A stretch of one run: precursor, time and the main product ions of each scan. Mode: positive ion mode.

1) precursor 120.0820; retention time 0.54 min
• 120.0784 (14)
• 118.0827 (3)
• 118.0631 (17)
• 117.0571 (5)
• 107.0748 (4)
• 105.0563 (3)
• 104.0577 (17)
• 103.0536 (100)
• 102.0468 (17)
• 94.0628 (3)
• 93.0668 (2)
• 92.0560 (5)
• 91.0542 (16)

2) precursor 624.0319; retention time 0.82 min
• 624.0327 (2)
• 622.0292 (100)
• 558.0146 (4)
• 540.0054 (12)
• 477.9880 (5)
• 475.9919 (3)
• 393.9707 (3)

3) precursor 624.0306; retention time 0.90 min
• 624.0318 (2)
• 622.0286 (100)
• 558.0153 (4)
• 540.0042 (11)
• 477.9876 (5)
• 475.9933 (3)
• 455.9854 (3)
• 393.9689 (3)

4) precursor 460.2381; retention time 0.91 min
• 375.2222 (4)
• 298.1812 (6)
• 288.1559 (4)
• 282.1067 (4)
• 268.1363 (5)
• 261.1226 (6)
• 260.1218 (24)
• 254.1157 (6)
• 244.1283 (5)
• 244.0150 (5)
• 243.1278 (5)
• 242.1494 (6)
• 231.1696 (5)
• 225.0838 (6)
• 216.0939 (5)
• 211.1038 (5)
• 203.0657 (11)
• 202.1234 (4)
• 201.1223 (32)
• 200.0412 (7)
• 189.0521 (5)
• 186.0983 (5)
• 185.0905 (10)
• 174.1300 (13)
• 174.0921 (9)
• 173.1278 (70)
• 173.0918 (100)
• 171.0764 (4)
• 167.0806 (10)
• 159.0737 (9)
• 157.0957 (8)
• 157.0597 (6)
• 153.0706 (5)
• 147.0479 (4)
• 143.1199 (6)
• 139.0869 (6)

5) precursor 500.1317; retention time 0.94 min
• 484.1103 (12)
• 403.1138 (12)
• 389.0566 (12)
• 351.0854 (21)
• 350.0858 (21)
• 349.0821 (100)
• 332.0615 (14)
• 331.0736 (17)
• 323.0890 (14)
• 322.0947 (15)
• 321.0858 (34)
• 303.0816 (24)
• 296.0763 (21)
• 287.0942 (17)
• 275.0821 (19)
• 258.0552 (15)
• 255.0439 (27)
• 235.0682 (18)
• 229.0443 (31)
• 223.1080 (11)
• 221.0366 (11)
• 217.0593 (67)
• 206.0218 (15)
• 190.0366 (13)
• 189.0661 (21)
• 187.0539 (28)
• 173.1243 (17)
• 172.0252 (15)
• 162.0538 (27)
• 161.0659 (20)
• 161.0462 (25)
• 160.0412 (93)
• 146.0565 (12)
• 134.0603 (16)
• 114.0334 (13)
• 107.0466 (12)

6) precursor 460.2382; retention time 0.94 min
• 384.2044 (5)
• 381.8780 (4)
• 288.1550 (4)
• 271.0659 (5)
• 260.1229 (34)
• 260.0879 (5)
• 257.1189 (7)
• 251.1522 (4)
• 245.1290 (5)
• 244.1268 (8)
• 242.1112 (9)
• 240.1337 (4)
• 231.1014 (6)
• 228.1299 (8)
• 226.0899 (5)
• 224.1078 (5)
• 203.0692 (6)
• 201.1223 (21)
• 190.1606 (4)
• 187.0785 (5)
• 186.1770 (5)
• 185.0918 (6)
• 181.9994 (4)
• 176.1114 (4)
• 174.0934 (12)
• 174.0199 (4)
• 173.1286 (61)
• 173.0914 (100)
• 171.0763 (5)
• 167.9639 (5)
• 163.0364 (6)
• 159.0755 (14)
• 157.0969 (14)
• 157.0610 (7)
• 153.0397 (4)
• 110.0717 (6)

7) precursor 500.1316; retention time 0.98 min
• 483.1107 (19)
• 455.1068 (13)
• 403.1155 (16)
• 351.0829 (15)
• 350.0824 (35)
• 349.0834 (77)
• 348.0727 (13)
• 331.0732 (21)
• 323.0801 (12)
• 322.0917 (12)
• 321.0885 (18)
• 293.0967 (19)
• 287.0988 (13)
• 275.0838 (21)
• 258.0583 (14)
• 255.0421 (36)
• 247.0871 (12)
• 243.0542 (13)
• 235.0729 (17)
• 229.0470 (31)
• 227.0773 (11)
• 218.0601 (26)
• 217.0596 (78)
• 198.0912 (17)
• 190.0325 (39)
• 189.0652 (15)
• 188.0540 (17)
• 187.0523 (67)
• 171.0747 (12)
• 162.0537 (31)
• 161.0719 (20)
• 160.0416 (100)
• 153.0495 (12)
• 134.0619 (21)
• 114.0369 (23)
• 113.0325 (12)

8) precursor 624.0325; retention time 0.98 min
• 622.0286 (100)
• 558.0148 (4)
• 540.0046 (12)
• 477.9883 (5)
• 475.9922 (3)
• 455.9849 (3)
• 393.9691 (3)

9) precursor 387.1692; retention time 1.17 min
• 316.1467 (9)
• 315.1514 (21)
• 310.1718 (9)
• 305.7870 (10)
• 297.1179 (12)
• 279.1152 (12)
• 270.0910 (34)
• 263.1381 (47)
• 262.8976 (10)
• 244.1608 (13)
• 231.0633 (10)
• 230.0599 (20)
• 224.0966 (36)
• 199.0891 (13)
• 198.0855 (15)
• 195.0773 (14)
• 191.1190 (14)
• 187.1015 (13)
• 178.1159 (9)
• 177.0491 (16)
• 176.0482 (100)
• 175.1135 (9)
• 173.0530 (9)
• 170.0629 (13)
• 169.1018 (10)
• 165.1001 (10)
• 153.0364 (20)
• 138.0901 (28)
• 132.1033 (16)
• 130.0538 (30)
• 125.0052 (39)
• 124.0733 (13)
• 115.9576 (16)
• 102.0525 (10)
• 102.0381 (18)
• 98.0842 (13)

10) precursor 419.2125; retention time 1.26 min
• 375.2209 (9)
• 356.1955 (7)
• 347.1827 (8)
• 339.1963 (16)
• 326.1600 (7)
• 317.3014 (7)
• 243.1400 (8)
• 242.1509 (8)
• 240.1459 (7)
• 229.0734 (12)
• 217.0815 (31)
• 203.1389 (17)
• 201.0883 (11)
• 190.0863 (13)
• 189.0864 (100)
• 183.0736 (8)
• 178.0947 (7)
• 175.0939 (8)
• 173.0903 (7)
• 171.0753 (23)
• 159.0726 (10)
• 157.1344 (21)
• 155.0498 (12)
• 154.0491 (16)
• 145.0947 (11)
• 144.0800 (11)
• 144.0637 (27)
• 141.9513 (7)
• 137.0029 (7)
• 132.1011 (14)
• 131.1093 (9)
• 129.1038 (7)
• 126.0541 (19)
• 120.0828 (8)
• 105.0665 (8)
• 84.9395 (9)

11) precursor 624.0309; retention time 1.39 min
• 622.0290 (100)
• 558.0150 (4)
• 540.0042 (11)
• 477.9884 (6)
• 475.9916 (3)
• 455.9857 (2)
• 393.9690 (3)

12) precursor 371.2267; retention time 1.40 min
• 369.3120 (6)
• 331.0435 (6)
• 327.1624 (6)
• 312.1705 (6)
• 311.1718 (6)
• 309.0911 (6)
• 303.1822 (6)
• 292.9287 (6)
• 281.0258 (6)
• 243.9372 (6)
• 235.9658 (6)
• 229.1486 (5)
• 227.1048 (7)
• 221.0757 (6)
• 187.1077 (100)
• 185.1385 (5)
• 176.0289 (7)
• 157.1323 (40)
• 143.0880 (6)
• 140.0819 (6)
• 139.0533 (6)
• 135.0671 (6)
• 133.9973 (5)
• 111.8914 (5)
• 109.1061 (6)

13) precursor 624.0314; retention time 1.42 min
• 624.0312 (2)
• 622.0292 (100)
• 558.0145 (3)
• 540.0043 (12)
• 477.9881 (4)
• 475.9916 (3)
• 455.9852 (3)
• 393.9692 (3)

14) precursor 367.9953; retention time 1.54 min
• 348.1522 (6)
• 313.1968 (6)
• 309.9583 (6)
• 295.3422 (7)
• 290.9452 (6)
• 276.9851 (7)
• 253.1183 (6)
• 249.0991 (6)
• 241.0122 (6)
• 239.1181 (11)
• 223.1576 (6)
• 223.1059 (10)
• 211.0574 (6)
• 201.1248 (6)
• 189.0519 (6)
• 187.1070 (100)
• 185.0259 (7)
• 181.1074 (5)
• 180.0390 (6)
• 175.0241 (6)
• 171.1110 (5)
• 165.0066 (6)
• 163.1226 (5)
• 163.0845 (5)
• 159.9797 (5)
• 157.1348 (21)
• 147.9821 (6)
• 141.1071 (5)
• 137.1705 (6)
• 136.0730 (8)
• 130.1051 (6)
• 127.0937 (5)
• 124.1086 (6)
• 121.0815 (6)
• 113.9975 (5)
• 111.0414 (5)

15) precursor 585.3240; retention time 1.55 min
• 558.0096 (20)
• 475.9840 (12)
• 455.9854 (8)
• 451.1341 (7)
• 413.1080 (8)
• 411.9897 (8)
• 392.1247 (9)
• 392.0360 (8)
• 370.9640 (9)
• 298.1329 (9)
• 293.0783 (8)
• 277.1208 (9)
• 246.1433 (8)
• 245.1310 (20)
• 244.1272 (100)
• 230.0793 (8)
• 227.0981 (13)
• 227.0627 (7)
• 215.1368 (8)
• 208.0993 (9)
• 203.8742 (11)
• 201.1446 (9)
• 200.1451 (9)
• 198.7639 (9)
• 188.1538 (10)
• 187.1463 (14)
• 187.1219 (9)
• 185.1612 (10)
• 184.8988 (9)
• 184.0916 (8)
• 182.0368 (8)
• 181.0930 (9)
• 157.1363 (8)
• 147.0797 (26)
• 130.0503 (15)
• 101.0669 (8)

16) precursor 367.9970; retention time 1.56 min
• 359.2450 (7)
• 327.2354 (6)
• 319.1482 (6)
• 312.0054 (6)
• 301.1436 (6)
• 298.1329 (6)
• 297.1315 (7)
• 295.9164 (6)
• 285.2669 (6)
• 264.8802 (6)
• 250.0538 (7)
• 249.0960 (6)
• 245.0748 (7)
• 237.1550 (6)
• 228.0066 (6)
• 226.0538 (7)
• 223.1030 (6)
• 198.1534 (6)
• 196.0521 (7)
• 189.0656 (7)
• 187.1441 (12)
• 187.1067 (100)
• 186.0900 (6)
• 175.0413 (6)
• 169.0914 (5)
• 169.0682 (6)
• 164.1345 (7)
• 157.1538 (6)
• 157.1331 (20)
• 143.1189 (6)
• 137.0797 (6)
• 132.0463 (6)
• 127.0869 (8)
• 125.0693 (6)
• 119.0481 (6)
• 111.0770 (7)

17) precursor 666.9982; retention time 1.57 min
• 648.5047 (5)
• 624.0424 (6)
• 623.0322 (17)
• 622.6431 (5)
• 622.2513 (5)
• 622.1067 (6)
• 622.0292 (100)
• 605.1304 (5)
• 558.0216 (10)
• 555.2145 (5)
• 547.8342 (4)
• 540.1152 (5)
• 540.0037 (11)
• 487.9889 (4)
• 477.9910 (7)
• 475.9915 (5)
• 435.9718 (5)
• 431.1005 (5)
• 422.0645 (5)
• 420.0659 (5)
• 410.1963 (5)
• 407.8244 (5)
• 405.0114 (5)
• 399.1523 (5)
• 369.1057 (5)
• 353.1884 (5)
• 310.0668 (5)
• 308.1796 (5)
• 287.1367 (5)
• 284.1434 (4)
• 283.1379 (8)
• 244.1297 (5)
• 212.9096 (6)
• 195.0875 (5)
• 185.9518 (5)
• 148.0667 (5)

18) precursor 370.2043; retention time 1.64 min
• 307.9878 (12)
• 285.1697 (16)
• 275.1456 (11)
• 274.2067 (10)
• 271.1214 (10)
• 270.9349 (10)
• 268.9265 (10)
• 247.9297 (11)
• 243.0254 (10)
• 226.1167 (10)
• 223.1108 (16)
• 205.0738 (12)
• 192.9915 (10)
• 189.1613 (9)
• 188.1402 (11)
• 188.1086 (19)
• 187.1324 (20)
• 187.1057 (100)
• 169.1033 (12)
• 162.0530 (12)
• 157.1341 (20)
• 156.0568 (12)
• 136.0772 (20)
• 133.1037 (12)
• 130.0417 (10)
• 127.0489 (10)
• 119.0482 (12)
• 112.0576 (12)
• 108.9526 (12)
• 100.9691 (10)

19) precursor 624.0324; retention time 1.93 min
• 624.0308 (2)
• 622.0288 (100)
• 558.0146 (4)
• 540.0055 (14)
• 477.9876 (5)
• 475.9926 (3)
• 455.9863 (3)
• 415.9702 (2)
• 393.9702 (4)
• 331.9516 (2)

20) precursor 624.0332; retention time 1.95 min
• 624.0320 (3)
• 622.0288 (100)
• 558.0145 (4)
• 540.0048 (11)
• 477.9876 (4)
• 475.9907 (3)
• 455.9855 (2)
• 415.9711 (2)
• 393.9698 (3)

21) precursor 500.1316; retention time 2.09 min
• 483.1048 (22)
• 455.1172 (13)
• 403.1151 (16)
• 352.0854 (19)
• 351.0821 (36)
• 350.0869 (17)
• 349.0816 (100)
• 331.0738 (18)
• 323.0894 (19)
• 321.0884 (28)
• 297.0770 (18)
• 296.0784 (21)
• 288.1523 (13)
• 287.1064 (18)
• 275.0826 (15)
• 257.0424 (14)
• 255.0410 (45)
• 235.0736 (13)
• 229.1496 (15)
• 229.0475 (27)
• 218.0616 (20)
• 217.0600 (53)
• 215.0471 (15)
• 200.0366 (21)
• 195.0571 (12)
• 191.1022 (16)
• 191.0808 (14)
• 190.0516 (24)
• 190.0325 (19)
• 187.0510 (37)
• 169.0989 (19)
• 169.0425 (14)
• 162.0536 (21)
• 160.0438 (45)
• 134.0568 (20)
• 108.0540 (16)

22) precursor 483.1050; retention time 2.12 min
• 350.0875 (9)
• 349.0846 (45)
• 323.0828 (13)
• 321.0860 (9)
• 286.0511 (15)
• 256.1508 (8)
• 256.0922 (9)
• 255.0441 (20)
• 249.1544 (8)
• 243.0449 (10)
• 234.0205 (27)
• 231.0993 (12)
• 230.1126 (8)
• 229.0401 (8)
• 217.0600 (43)
• 215.0482 (13)
• 203.1018 (12)
• 200.1030 (11)
• 190.0336 (9)
• 189.0674 (14)
• 188.0511 (11)
• 187.0552 (28)
• 172.0248 (10)
• 162.0522 (26)
• 161.0684 (14)
• 161.0406 (12)
• 160.0415 (100)
• 157.0582 (13)
• 155.0817 (11)
• 142.0312 (11)
• 141.0512 (12)
• 136.0778 (13)
• 134.0607 (11)
• 133.0286 (20)
• 114.0357 (26)
• 107.0473 (15)

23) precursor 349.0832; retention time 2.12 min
• 296.9980 (12)
• 279.9340 (11)
• 260.1076 (11)
• 259.1076 (17)
• 258.1253 (19)
• 230.1265 (12)
• 224.9734 (12)
• 203.1427 (11)
• 203.0992 (19)
• 195.0848 (12)
• 188.0694 (18)
• 187.0863 (53)
• 187.0567 (11)
• 185.1070 (21)
• 170.0768 (12)
• 170.0582 (20)
• 169.0766 (13)
• 160.0937 (15)
• 160.0469 (12)
• 159.1253 (11)
• 159.0917 (100)
• 158.0762 (12)
• 153.1110 (11)
• 144.0799 (26)
• 137.0751 (13)
• 132.0802 (30)
• 130.0618 (15)
• 129.1050 (11)
• 123.0833 (11)
• 120.0828 (12)
• 116.9632 (13)
• 110.0710 (14)
• 108.1366 (14)
• 101.9883 (11)
• 101.8659 (12)
• 99.0536 (19)

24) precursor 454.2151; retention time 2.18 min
• 440.8247 (33)
• 420.8200 (30)
• 405.2346 (38)
• 401.2150 (38)
• 384.6641 (32)
• 375.1865 (30)
• 350.6698 (49)
• 287.1485 (32)
• 261.1440 (34)
• 255.1051 (34)
• 249.0553 (30)
• 245.1139 (100)
• 244.1499 (31)
• 243.1143 (37)
• 235.1182 (89)
• 230.1186 (40)
• 229.1186 (30)
• 214.1228 (34)
• 214.0773 (41)
• 213.0867 (31)
• 212.0677 (39)
• 199.0766 (29)
• 195.0764 (29)
• 187.1076 (42)
• 161.0450 (30)
• 153.0652 (34)
• 152.0453 (30)
• 147.0960 (36)
• 146.0636 (29)
• 145.0602 (42)
• 144.0665 (29)
• 136.0766 (44)
• 136.0392 (30)
• 130.0508 (49)
• 120.0795 (57)
• 110.0713 (91)

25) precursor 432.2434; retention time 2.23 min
• 310.1761 (22)
• 301.1458 (31)
• 284.1227 (22)
• 283.1371 (34)
• 266.1185 (26)
• 265.1281 (28)
• 256.1293 (19)
• 233.1507 (24)
• 231.1721 (19)
• 224.1019 (51)
• 221.0892 (25)
• 221.0715 (19)
• 217.0875 (25)
• 202.0794 (57)
• 201.1244 (29)
• 199.1431 (41)
• 197.1296 (19)
• 197.0916 (31)
• 187.1451 (39)
• 187.1073 (30)
• 185.1632 (19)
• 184.0699 (100)
• 175.0803 (26)
• 174.0874 (99)
• 173.0912 (19)
• 171.1483 (84)
• 167.0455 (25)
• 159.1116 (65)
• 157.0600 (42)
• 156.0740 (25)
• 136.0750 (21)
• 132.0999 (19)
• 129.1019 (19)
• 124.0721 (21)
• 115.0502 (25)
• 98.0237 (19)

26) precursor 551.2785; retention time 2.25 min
• 525.2642 (21)
• 507.2452 (15)
• 486.1829 (16)
• 428.2431 (16)
• 425.2499 (15)
• 416.2526 (26)
• 410.2406 (17)
• 404.1958 (15)
• 384.1757 (15)
• 370.1758 (19)
• 358.1317 (17)
• 328.6689 (16)
• 313.1863 (15)
• 300.1261 (16)
• 298.1039 (14)
• 295.1637 (14)
• 282.1835 (14)
• 272.1656 (14)
• 272.1310 (16)
• 266.0850 (15)
• 246.1460 (15)
• 244.0913 (17)
• 242.1851 (27)
• 230.1262 (16)
• 229.1122 (40)
• 229.0904 (26)
• 226.1786 (17)
• 224.1728 (20)
• 207.0614 (19)
• 201.1228 (17)
• 201.0854 (16)
• 187.1056 (27)
• 134.0638 (16)
• 133.0612 (100)
• 129.1017 (59)
• 116.0344 (15)

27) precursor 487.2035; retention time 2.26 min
• 479.2319 (14)
• 469.1870 (14)
• 450.1130 (14)
• 433.1873 (14)
• 317.1926 (14)
• 316.1867 (17)
• 272.1190 (14)
• 271.0208 (15)
• 263.1006 (15)
• 253.0869 (18)
• 238.0345 (25)
• 231.0986 (39)
• 229.1501 (13)
• 227.0697 (17)
• 226.1510 (13)
• 225.0991 (20)
• 221.1264 (13)
• 216.1370 (22)
• 215.1386 (100)
• 214.1572 (16)
• 206.0702 (21)
• 203.1004 (24)
• 197.1287 (21)
• 192.0806 (13)
• 182.0893 (13)
• 171.1134 (23)
• 170.0596 (16)
• 163.0390 (21)
• 159.0739 (17)
• 154.0577 (16)
• 148.0625 (16)
• 143.1168 (17)
• 133.0602 (36)
• 124.0869 (20)
• 120.0813 (35)
• 110.0710 (25)

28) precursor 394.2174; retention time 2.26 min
• 359.1757 (19)
• 327.1597 (28)
• 309.1403 (32)
• 280.1298 (20)
• 256.1275 (18)
• 253.1324 (17)
• 249.1525 (22)
• 243.1328 (29)
• 239.1441 (19)
• 238.1198 (28)
• 237.1312 (21)
• 221.0883 (28)
• 216.1413 (21)
• 215.1352 (20)
• 210.1274 (18)
• 203.1050 (25)
• 197.1211 (17)
• 188.0702 (31)
• 187.1409 (25)
• 186.0858 (24)
• 182.0530 (19)
• 181.0977 (21)
• 171.0789 (23)
• 169.0579 (20)
• 163.0381 (24)
• 143.0772 (23)
• 139.0825 (21)
• 137.0820 (24)
• 136.0750 (51)
• 131.0888 (21)
• 129.1012 (100)
• 121.0857 (24)
• 120.0784 (23)
• 120.0638 (26)
• 115.0825 (23)
• 110.0714 (45)

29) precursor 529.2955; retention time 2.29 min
• 315.2017 (26)
• 301.0746 (6)
• 297.1852 (7)
• 286.1414 (11)
• 284.0879 (8)
• 252.1223 (8)
• 244.1605 (9)
• 236.1344 (8)
• 230.1125 (15)
• 229.1535 (12)
• 229.1192 (14)
• 217.1177 (11)
• 213.1554 (7)
• 213.1209 (8)
• 212.1025 (43)
• 211.1441 (10)
• 203.1029 (12)
• 201.1218 (31)
• 201.0829 (15)
• 200.1395 (9)
• 193.1048 (6)
• 188.1089 (8)
• 187.1375 (8)
• 187.1066 (100)
• 186.0862 (8)
• 184.1064 (7)
• 173.0903 (19)
• 167.0791 (10)
• 157.0967 (10)
• 155.0805 (25)
• 147.0752 (7)
• 145.0954 (8)
• 143.1179 (19)
• 142.8195 (6)
• 136.0750 (9)
• 116.0954 (6)

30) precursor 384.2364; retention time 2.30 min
• 343.2204 (4)
• 342.2206 (13)
• 341.2172 (85)
• 323.2057 (10)
• 314.1689 (6)
• 296.1610 (4)
• 245.1671 (13)
• 244.1653 (100)
• 243.1332 (5)
• 227.1418 (6)
• 226.1552 (15)
• 215.1374 (8)
• 213.1232 (7)
• 211.1458 (4)
• 201.0862 (29)
• 197.1281 (5)
• 195.1109 (5)
• 185.1280 (13)
• 184.0572 (4)
• 183.1478 (7)
• 173.0921 (24)
• 170.1156 (3)
• 169.0956 (4)
• 167.1167 (5)
• 158.1362 (4)
• 157.1321 (23)
• 156.0772 (4)
• 155.0791 (4)
• 147.1129 (30)
• 130.0864 (10)
• 129.1019 (10)
• 126.0560 (5)
• 116.0702 (4)
• 107.0474 (4)
• 102.0547 (8)
• 98.0599 (3)

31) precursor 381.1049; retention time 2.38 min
• 349.0800 (41)
• 341.2205 (40)
• 331.0692 (25)
• 309.1237 (70)
• 292.0991 (68)
• 252.1058 (100)
• 250.0885 (24)
• 244.1626 (59)
• 243.0404 (29)
• 235.0785 (64)
• 234.0177 (40)
• 229.1502 (44)
• 224.1127 (29)
• 223.1017 (32)
• 218.0576 (25)
• 217.0599 (63)
• 201.1198 (22)
• 194.0742 (38)
• 188.0141 (23)
• 173.1246 (69)
• 173.0882 (37)
• 172.0452 (24)
• 168.1180 (22)
• 167.0745 (24)
• 162.0521 (35)
• 160.0712 (39)
• 160.0399 (96)
• 157.1300 (29)
• 156.0703 (23)
• 136.0735 (55)
• 134.0586 (33)
• 133.0264 (60)
• 120.0793 (36)
• 116.0680 (38)
• 114.0356 (69)
• 110.0685 (49)

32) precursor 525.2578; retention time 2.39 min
• 474.2628 (16)
• 367.1177 (15)
• 355.1530 (13)
• 345.2080 (33)
• 328.1076 (17)
• 310.1013 (12)
• 301.1817 (17)
• 274.0995 (13)
• 253.0783 (14)
• 249.1183 (18)
• 245.1671 (18)
• 244.1608 (100)
• 244.1250 (27)
• 230.1467 (13)
• 230.0721 (29)
• 226.1510 (26)
• 213.0805 (13)
• 210.0838 (15)
• 202.0798 (15)
• 199.1025 (14)
• 199.0681 (15)
• 187.1037 (30)
• 186.0846 (76)
• 185.0545 (13)
• 181.0569 (16)
• 169.0588 (43)
• 158.0890 (14)
• 155.0799 (14)
• 152.0304 (20)
• 147.1093 (42)
• 141.0640 (37)
• 130.0449 (14)
• 129.0996 (43)
• 129.0632 (38)
• 124.0374 (13)
• 120.0792 (32)

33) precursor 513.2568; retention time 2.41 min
• 411.1517 (5)
• 329.1496 (11)
• 313.1308 (3)
• 312.1250 (6)
• 311.1418 (4)
• 300.1287 (2)
• 299.1428 (16)
• 296.1064 (5)
• 295.1022 (28)
• 294.0822 (3)
• 270.1188 (4)
• 266.0893 (4)
• 254.1313 (3)
• 254.0983 (3)
• 253.0960 (6)
• 252.1131 (3)
• 225.1025 (8)
• 217.1242 (4)
• 216.1230 (10)
• 215.1191 (100)
• 212.0815 (4)
• 203.0844 (4)
• 197.1111 (4)
• 195.0576 (3)
• 186.1125 (3)
• 185.1109 (23)
• 184.0919 (4)
• 169.1186 (9)
• 167.0668 (4)
• 158.1221 (5)
• 157.1194 (18)
• 141.0538 (2)
• 139.0741 (4)
• 136.0638 (3)
• 129.0904 (2)
• 120.0674 (2)

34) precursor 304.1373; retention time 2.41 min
• 288.1150 (2)
• 287.1140 (8)
• 267.0839 (2)
• 245.1123 (3)
• 241.1135 (3)
• 213.1167 (2)
• 199.1086 (3)
• 196.0959 (3)
• 194.0778 (2)
• 189.0520 (7)
• 188.0530 (12)
• 187.0678 (2)
• 184.0808 (3)
• 173.1136 (2)
• 171.0476 (7)
• 170.0446 (46)
• 160.0812 (11)
• 159.0769 (100)
• 158.0689 (3)
• 153.0523 (2)
• 146.0479 (3)
• 145.0701 (10)
• 144.0674 (34)
• 143.0587 (7)
• 142.0518 (27)
• 140.0757 (2)
• 133.0732 (5)
• 132.0689 (47)
• 131.0562 (7)
• 130.0538 (29)
• 125.0102 (5)
• 118.0533 (4)
• 117.0476 (6)
• 116.0788 (2)
• 116.0602 (2)
• 115.0436 (5)

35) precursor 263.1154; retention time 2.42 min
• 260.0237 (3)
• 253.0297 (3)
• 249.0647 (3)
• 240.1279 (3)
• 229.1375 (3)
• 223.0912 (3)
• 192.1077 (3)
• 184.1509 (3)
• 183.0962 (3)
• 172.9756 (3)
• 166.0483 (3)
• 162.0666 (3)
• 160.0586 (3)
• 158.0582 (4)
• 139.9896 (3)
• 139.0739 (3)
• 137.0467 (3)
• 136.0647 (3)
• 132.1535 (3)
• 132.0667 (5)
• 130.0529 (3)
• 127.9691 (3)
• 121.0735 (16)
• 120.0699 (100)
• 116.0804 (5)
• 116.0594 (28)
• 114.0480 (3)
• 110.0616 (4)
• 103.0452 (15)
• 101.1200 (3)
• 93.0651 (3)
• 91.0463 (4)
• 81.8951 (3)
• 79.0406 (3)
• 67.0032 (3)
• 45.0134 (3)

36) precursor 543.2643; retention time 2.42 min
• 527.2312 (17)
• 414.1579 (14)
• 400.0589 (16)
• 395.1526 (16)
• 330.1512 (14)
• 329.1508 (37)
• 317.1162 (13)
• 312.1216 (13)
• 299.1099 (19)
• 286.1142 (13)
• 280.1036 (13)
• 279.1107 (23)
• 260.0989 (27)
• 252.1098 (22)
• 244.1062 (19)
• 229.0986 (14)
• 228.1697 (13)
• 228.1125 (21)
• 217.0779 (16)
• 216.0779 (100)
• 215.0804 (15)
• 212.0847 (17)
• 203.0830 (86)
• 200.1214 (32)
• 199.1606 (37)
• 199.0924 (18)
• 187.1238 (30)
• 183.0943 (14)
• 181.0823 (19)
• 181.0463 (15)
• 155.0662 (19)
• 153.0888 (14)
• 143.1084 (26)
• 136.0617 (19)
• 129.0906 (28)
• 105.0570 (21)

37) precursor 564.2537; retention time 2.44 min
• 402.1669 (2)
• 351.1406 (7)
• 350.1401 (18)
• 345.1183 (2)
• 300.1268 (4)
• 280.1083 (2)
• 279.1098 (3)
• 262.0987 (2)
• 261.1005 (4)
• 259.0878 (2)
• 234.1102 (2)
• 233.1075 (6)
• 216.1226 (4)
• 215.1200 (23)
• 201.1075 (2)
• 188.1306 (7)
• 188.0945 (10)
• 187.1273 (58)
• 187.0916 (100)
• 160.0286 (4)
• 143.1092 (2)
• 142.1118 (3)
• 137.0668 (4)
• 136.0638 (29)
• 126.0440 (2)
• 119.0369 (2)
• 101.0615 (2)

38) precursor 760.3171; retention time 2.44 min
• 760.3172 (27)
• 742.3090 (6)
• 644.2507 (9)
• 643.2487 (23)
• 625.2393 (6)
• 602.2619 (11)
• 573.2172 (6)
• 572.2167 (24)
• 554.2072 (8)
• 474.2137 (31)
• 468.1689 (7)
• 457.2018 (12)
• 414.1624 (8)
• 400.1838 (27)
• 397.1379 (12)
• 372.1920 (9)
• 357.1441 (19)
• 355.1679 (7)
• 351.1348 (6)
• 329.1536 (7)
• 288.1126 (14)
• 287.1107 (100)
• 286.1150 (18)
• 259.1170 (6)
• 244.0722 (6)
• 242.1282 (11)
• 225.1027 (8)
• 214.1353 (8)
• 200.0856 (10)
• 197.1113 (8)
• 189.1073 (8)
• 187.0549 (6)
• 176.0867 (7)
• 159.0629 (26)
• 131.0701 (10)
• 101.0623 (30)

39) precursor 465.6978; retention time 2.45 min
• 459.1772 (21)
• 457.2176 (11)
• 441.1713 (11)
• 431.1858 (8)
• 423.1595 (11)
• 384.1639 (10)
• 315.1443 (9)
• 313.0952 (7)
• 303.1024 (9)
• 298.1256 (11)
• 277.0960 (10)
• 258.0998 (11)
• 244.1090 (9)
• 242.0557 (8)
• 230.1059 (25)
• 217.0606 (8)
• 216.1254 (13)
• 215.1202 (100)
• 201.1024 (7)
• 200.0839 (9)
• 195.0671 (10)
• 187.0686 (27)
• 186.0664 (7)
• 183.0981 (9)
• 183.0590 (9)
• 171.0961 (20)
• 170.0440 (13)
• 166.0421 (7)
• 159.0772 (33)
• 136.0634 (13)
• 132.0689 (22)
• 130.0531 (9)
• 129.0912 (39)
• 120.0702 (21)
• 110.0611 (18)
• 99.0475 (16)

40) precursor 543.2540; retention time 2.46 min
• 522.2520 (4)
• 511.1853 (3)
• 510.1802 (13)
• 482.1858 (6)
• 456.1692 (3)
• 440.1469 (6)
• 439.1461 (25)
• 423.1824 (3)
• 421.1345 (3)
• 393.2144 (7)
• 337.1986 (6)
• 336.1936 (24)
• 324.1220 (9)
• 322.1404 (4)
• 318.1840 (5)
• 306.1112 (6)
• 302.0908 (5)
• 296.1261 (3)
• 294.1463 (3)
• 280.1305 (15)
• 279.1274 (100)
• 265.1219 (4)
• 237.1278 (7)
• 233.1229 (4)
• 223.0769 (3)
• 220.1029 (5)
• 209.1342 (3)
• 195.0821 (20)
• 187.0667 (3)
• 182.0752 (4)
• 171.1448 (4)
• 167.0880 (4)
• 166.0559 (4)
• 164.1128 (3)
• 111.0711 (3)
• 110.0686 (43)

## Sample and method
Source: Homo sapiens
Instrument: maXis
Preparation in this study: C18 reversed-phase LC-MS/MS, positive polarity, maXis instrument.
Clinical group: inflammatory bowel disease
Method: C18 LC-MS/MS, positive mode, maXis
Material: stool
Project: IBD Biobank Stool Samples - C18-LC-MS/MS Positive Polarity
